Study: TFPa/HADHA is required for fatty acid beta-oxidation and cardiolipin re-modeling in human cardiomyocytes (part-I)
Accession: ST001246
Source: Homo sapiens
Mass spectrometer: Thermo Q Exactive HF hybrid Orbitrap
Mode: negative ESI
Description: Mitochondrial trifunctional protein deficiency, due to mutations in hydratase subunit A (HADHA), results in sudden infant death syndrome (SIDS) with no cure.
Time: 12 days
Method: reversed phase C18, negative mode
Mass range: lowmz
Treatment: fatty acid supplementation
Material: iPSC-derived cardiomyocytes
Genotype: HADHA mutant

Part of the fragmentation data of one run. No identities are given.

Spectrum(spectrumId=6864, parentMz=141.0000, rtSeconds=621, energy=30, peaks=[(100.3739,1.00),(135.6533,0.99)])

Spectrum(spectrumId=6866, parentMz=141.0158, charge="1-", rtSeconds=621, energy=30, peaks=[(84.4504,0.85),(85.5434,0.78),(107.0913,0.70),(111.9344,0.70),(112.7545,0.85),(141.0192,1.00)])

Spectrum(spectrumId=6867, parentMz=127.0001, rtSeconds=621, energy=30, peaks=[(105.0296,0.95),(113.4196,1.00)])

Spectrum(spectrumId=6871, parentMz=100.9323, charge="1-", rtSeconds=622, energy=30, peaks=[(77.0094,0.01),(100.9323,1.00)])

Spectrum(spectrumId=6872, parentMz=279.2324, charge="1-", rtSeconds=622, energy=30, peaks=[(92.9266,0.58),(116.9713,1.00),(149.0088,0.93),(191.0560,0.52),(259.8909,0.45)])

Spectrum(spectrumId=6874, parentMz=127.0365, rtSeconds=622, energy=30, peaks=[(71.4598,0.91),(112.8657,1.00)])

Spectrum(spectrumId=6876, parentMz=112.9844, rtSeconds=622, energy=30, peaks=[(71.7335,0.85),(100.8413,0.91),(101.9346,1.00)])

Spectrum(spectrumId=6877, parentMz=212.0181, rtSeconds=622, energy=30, peaks=[(92.0493,0.30),(134.0271,0.06),(136.0425,0.23),(141.0005,0.36),(146.0965,0.50),(148.1122,1.00),(156.0116,0.23)])

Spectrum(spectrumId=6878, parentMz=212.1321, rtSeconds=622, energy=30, peaks=[(92.0493,0.26),(134.0268,0.05),(136.0425,0.20),(141.0004,0.29),(146.0965,0.43),(148.1121,1.00),(156.0115,0.18)])

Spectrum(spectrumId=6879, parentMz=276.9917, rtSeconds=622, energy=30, peaks=[(84.9897,0.04),(112.9845,0.57),(127.0001,1.00),(127.0366,0.05),(141.0158,0.07)])

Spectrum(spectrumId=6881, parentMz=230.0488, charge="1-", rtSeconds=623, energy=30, peaks=[(77.9202,0.20),(88.7618,0.25),(164.5509,0.24),(184.0420,1.00),(206.1517,0.22),(217.6799,0.54)])

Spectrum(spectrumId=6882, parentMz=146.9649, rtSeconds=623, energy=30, peaks=[(146.9866,1.00)])
